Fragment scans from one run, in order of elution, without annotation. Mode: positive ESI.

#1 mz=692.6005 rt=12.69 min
strong (>30%): 255.2308
medium (5-30%): 256.2335 283.2647 297.2774 298.2875 689.5227
weak (<5%): 119.0860 309.2744 475.8077

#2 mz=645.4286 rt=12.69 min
strong (>30%): 255.2309 283.2608 319.1892 577.4425
medium (5-30%): 90.9749 98.9798 133.0845 155.1466 158.9649 164.9126 179.1417 251.1204 256.2342 263.0815 304.9745 307.1885 309.2784 311.2879 329.1948 339.3245 355.2762 361.2332 375.2448 383.3243 397.4048 398.3826 405.3041 429.2895 433.3211 463.1230 479.1943 578.4344 599.5350 605.4545 642.5184 643.4824

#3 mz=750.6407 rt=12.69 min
strong (>30%): 283.2604 284.2661
medium (5-30%): 87.0937 109.0981 117.0880 119.0288 141.1334 143.1263 179.1029 183.1054 191.1091 249.1292 253.1738 255.2294 269.2497 279.1536 279.1776 285.2661 311.2904 312.2955 313.2981 319.2210 337.2409 400.7586 420.3388 463.3117 463.3650 469.2859 478.3473 547.4724 685.4193 747.5208 747.6011 748.5316 748.6061 748.6863

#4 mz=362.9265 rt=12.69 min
strong (>30%): 105.0335 163.0744 164.0789 243.0963
medium (5-30%): 90.9711 90.9825 91.0586 105.0834 106.0375 107.0372 120.0900 158.9646 165.0857 215.1827 226.9497 237.1380 243.0561 268.7457 325.1763 333.2119

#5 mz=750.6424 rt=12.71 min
strong (>30%): 283.2614
medium (5-30%): 109.1042 127.1391 133.0948 153.0865 181.0598 190.0112 233.1803 255.2346 256.2340 259.1760 263.1623 269.2438 283.3349 284.2624 311.2945 312.2931 313.2721 323.3043 327.2929 346.2734 347.2144 359.2220 407.2331 435.2940 445.2675 463.3460 483.3484 525.3460 629.0972 679.4616 685.4462 740.4244 747.5706 748.5975 750.6344

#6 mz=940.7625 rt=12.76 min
strong (>30%): 283.2610 940.7622
medium (5-30%): 99.0420 101.0610 109.1035 119.0830 149.1318 183.0056 186.1170 191.0716 193.1617 221.1531 223.1743 247.8243 267.1794 275.1620 280.2050 284.2624 285.0180 309.1903 330.2036 397.2337 465.3743 527.3986 528.3292 529.4195 560.5013 587.4380 601.4622 700.5350 767.5529 906.7105 936.7263 937.6943 937.7597 938.7470

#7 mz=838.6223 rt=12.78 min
strong (>30%): 157.1200 175.1318 233.1735 283.2602 836.7139
medium (5-30%): 87.0420 115.0748 117.0903 149.1333 186.1290 215.1611 216.9221 284.9067 291.2113 311.2983 344.9012 349.2478 351.2384 365.1414 380.7396 421.3458 447.3159 467.2927 505.3242 543.4061 551.3934 553.3629 638.4446 679.4603 680.6227 696.9967 737.5135 771.5987 795.5316 835.6743 836.6549

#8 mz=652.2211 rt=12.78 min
strong (>30%): 337.1027
medium (5-30%): 255.2303 338.1051

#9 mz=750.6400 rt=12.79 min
strong (>30%): 283.2607
medium (5-30%): 167.1017 255.2302 269.2463 279.1924 284.2617 311.2892 312.2908 351.2138 365.1323 651.3998 747.6093 748.5875 750.6387
weak (<5%): 97.1026 283.1171 357.1999 366.1421 412.3702 533.3175 693.3766 748.6407

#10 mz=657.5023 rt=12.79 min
strong (>30%): 309.2790 310.2801 311.2937 317.1722 654.5313
medium (5-30%): 83.0860 216.9184 217.1187 221.0741 226.9481 235.2231 273.2597 274.1299 282.2822 283.2652 284.2660 312.3009 318.1736 319.1685 337.1228 338.1054 339.1055 341.2789 343.2451 343.2941 344.2458 361.2321 365.1335 383.3169 497.3232 587.4699 615.4727 653.5320 655.4905 655.5596 657.5020

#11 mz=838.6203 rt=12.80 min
strong (>30%): 175.1333 233.1729 836.6572 836.7108
medium (5-30%): 157.1204 214.1330 244.1703 251.1831 283.2629 292.2182 311.2935 312.2878 325.8883 367.2887 402.9430 407.3008 409.2676 447.2776 467.3091 503.3383 523.4197 526.3624 563.3670 569.9183 622.4421 641.4427 641.9346 662.6115 679.4528 704.6024 737.4968 738.4992 795.5347 833.5952 834.7021 835.6652

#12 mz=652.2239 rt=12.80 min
strong (>30%): 337.1026
medium (5-30%): 255.2299 338.1088

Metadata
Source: Homo sapiens
Instrument: maXis
Study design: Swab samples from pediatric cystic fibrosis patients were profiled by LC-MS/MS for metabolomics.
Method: maXis LC-MS/MS
Clinical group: pediatric cystic fibrosis
Study: Pediatric CF samples
